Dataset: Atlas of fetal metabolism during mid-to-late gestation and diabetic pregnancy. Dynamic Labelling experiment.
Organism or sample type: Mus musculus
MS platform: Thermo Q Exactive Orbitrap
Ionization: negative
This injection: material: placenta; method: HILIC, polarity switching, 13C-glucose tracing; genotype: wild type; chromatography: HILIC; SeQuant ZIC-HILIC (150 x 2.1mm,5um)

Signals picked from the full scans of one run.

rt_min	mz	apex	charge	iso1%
8.93	420.9626	1.2e5	-	-
8.93	221.0655	9.1e4	-	-
8.93	117.0083	7.1e4	-	-
8.93	151.0056	6.9e4	-	-
8.93	325.0766	6.6e4	-	-
8.93	210.0066	6.2e4	-	-
8.93	246.0722	5.5e4	-	-
8.93	208.0274	4.9e4	-	-
8.93	415.1585	4.6e4	-	-
8.93	302.0638	4.1e4	-	-
8.93	140.0192	4.0e4	-	-
8.93	317.0269	3.1e4	-	-
8.93	742.1553	2.9e4	-	-
8.93	167.0004	2.8e4	-	-
8.93	308.0839	1.9e4	-	-
8.99	335.9645	1.7e5	-	-
8.99	622.0670	1.5e5	1	23
8.99	326.9878	1.5e5	-	-
8.99	279.9440	1.4e5	-	-
8.99	618.0017	1.2e5	-	-
8.99	715.9786	9.3e4	-	-
8.99	476.9830	9.3e4	-	-
8.99	498.9653	8.0e4	-	-
8.99	422.9706	5.9e4	-	-
8.99	445.0162	5.5e4	-	-
8.99	275.9437	3.6e4	-	-
8.99	303.0936	3.5e4	-	-
8.99	371.1116	2.3e4	-	-
9.04	357.9463	2.3e5	-	-
9.04	377.9205	1.3e5	-	-
9.04	372.1164	1.3e5	-	-
9.04	574.9593	7.6e4	-	-
9.04	379.9282	7.5e4	-	-
9.04	221.0591	7.4e4	-	-
9.04	96.9649	7.2e4	-	-
9.04	596.9413	6.0e4	-	-
9.04	399.9023	4.1e4	-	-
9.04	477.9050	4.1e4	-	-
9.04	114.9975	3.7e4	-	-
9.04	699.1136	3.5e4	-	-
9.04	296.1217	3.4e4	-	-
9.04	403.9168	3.0e4	-	-
9.04	416.9639	2.9e4	-	-
9.04	94.9761	1.6e4	-	-
9.10	140.9160	2.1e5	-	-
9.10	133.0076	1.9e5	-	-
9.10	276.0241	1.8e5	-	-
9.10	200.9851	1.2e5	-	-
9.10	455.9231	9.3e4	-	-
9.10	457.8863	8.6e4	-	-
9.10	433.9411	7.9e4	-	-
9.10	178.8830	5.7e4	-	-
9.10	134.0108	4.2e4	-	-
9.10	134.0209	3.9e4	-	-
9.10	178.9389	3.8e4	-	-
9.10	575.8814	3.7e4	-	-
9.10	401.0277	3.5e4	-	-
9.10	133.0213	3.1e4	-	-
9.10	96.9640	3.0e4	-	-
9.10	497.8795	3.0e4	-	-
9.10	115.0059	2.5e4	-	-
9.10	166.9737	2.5e4	-	-
9.10	804.2163	1.9e4	-	-
9.10	225.0063	1.8e4	-	-
9.15	198.9167	2.3e5	-	-
9.15	308.0565	2.1e5	-	-
9.15	158.9239	1.9e5	-	-
9.15	414.8446	1.8e5	-	-
9.15	412.8809	1.7e5	-	-
9.15	196.8936	1.3e5	-	-
9.15	336.8862	1.1e5	-	-
9.15	363.0183	9.8e4	-	-
9.15	360.0082	9.4e4	-	-
9.15	512.8206	8.2e4	-	-
9.15	314.8792	8.2e4	-	-
9.15	98.9724	7.4e4	-	-
9.15	434.8625	6.8e4	-	-
9.15	238.8933	6.8e4	-	-
9.15	436.8262	6.7e4	-	-
9.15	390.8991	6.4e4	-	-
9.15	356.8602	6.3e4	-	-
9.15	254.9358	6.2e4	-	-
9.15	280.0124	6.1e4	-	-
9.15	202.8720	5.7e4	-	-
9.15	237.9798	5.2e4	-	-
9.15	610.1638	5.2e4	-	-
9.15	454.8370	4.8e4	-	-
9.15	532.8390	4.2e4	-	-
9.15	330.8784	4.1e4	-	-
9.15	232.9013	3.9e4	-	-
9.15	196.9495	3.9e4	-	-
9.15	296.8684	3.6e4	-	-
9.15	537.0406	3.1e4	-	-
9.15	272.9466	3.1e4	-	-
9.15	394.8448	3.0e4	-	-
9.15	296.8937	2.8e4	-	-
9.15	519.0501	2.3e4	-	-
9.15	281.2477	2.1e4	-	-
9.15	237.9013	1.9e4	-	-
9.15	255.9120	1.8e4	-	-
